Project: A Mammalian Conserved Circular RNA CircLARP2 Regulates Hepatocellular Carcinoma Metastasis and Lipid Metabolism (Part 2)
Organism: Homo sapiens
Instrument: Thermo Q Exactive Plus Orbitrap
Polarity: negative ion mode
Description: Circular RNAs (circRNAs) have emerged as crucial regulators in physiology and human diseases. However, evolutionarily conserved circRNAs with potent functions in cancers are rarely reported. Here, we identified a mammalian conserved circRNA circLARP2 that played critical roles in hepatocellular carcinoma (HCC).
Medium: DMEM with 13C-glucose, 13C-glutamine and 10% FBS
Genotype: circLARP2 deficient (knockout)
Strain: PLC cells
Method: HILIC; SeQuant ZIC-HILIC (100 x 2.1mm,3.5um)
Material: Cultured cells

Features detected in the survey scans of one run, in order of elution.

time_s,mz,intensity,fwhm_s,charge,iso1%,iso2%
766,121.029,3.5e5,2,-,-,-
766,901.594,2.1e5,14,-,-,-
766,875.580,2.1e5,16,-,-,-
767,954.532,8.0e5,17,1,51,32
767,867.552,7.6e5,13,-,-,-
767,896.578,7.3e5,16,1,68,107
767,866.549,7.1e5,21,-,-,-
767,874.576,6.9e5,11,-,-,-
767,894.571,5.5e5,18,1,87,-
767,900.592,5.2e5,16,-,-,-
767,892.564,4.5e5,17,-,-,-
767,865.545,4.5e5,14,-,-,-
767,951.522,4.5e5,17,-,-,-
767,893.568,4.2e5,20,-,-,-
767,902.598,2.4e5,14,-,-,-
767,925.507,2.3e5,17,1,64,-
767,938.550,1.8e5,11,1,59,102
767,953.529,1.7e5,18,-,-,-
767,936.543,1.6e5,10,-,-,-
767,132.868,6.2e5,10,-,-,-
767,121.029,4.1e5,3,-,-,-
767,118.030,3.9e5,9,-,-,-
767,928.517,3.2e5,19,1,56,-
767,534.944,1.6e5,7,-,-,-
774,223.798,2.9e5,1,-,-,-
774,148.061,5.2e5,15,-,-,-
774,121.029,3.7e5,6,-,-,-
781,248.973,1.4e5,4,-,-,-
781,132.868,6.2e5,14,-,-,-
781,148.061,5.6e5,28,-,-,-
781,724.873,1.4e5,25,-,-,-
784,121.029,3.5e5,5,-,-,-
785,849.575,1.5e5,15,-,-,-
785,836.528,7.3e5,13,1,54,36
785,132.868,5.3e5,2,-,-,-
785,846.563,4.0e5,13,1,60,-
785,844.557,3.6e5,8,-,-,-
785,850.578,2.1e5,10,1,49,54
785,842.552,1.8e5,10,-,-,-
786,848.570,3.3e5,15,-,-,-
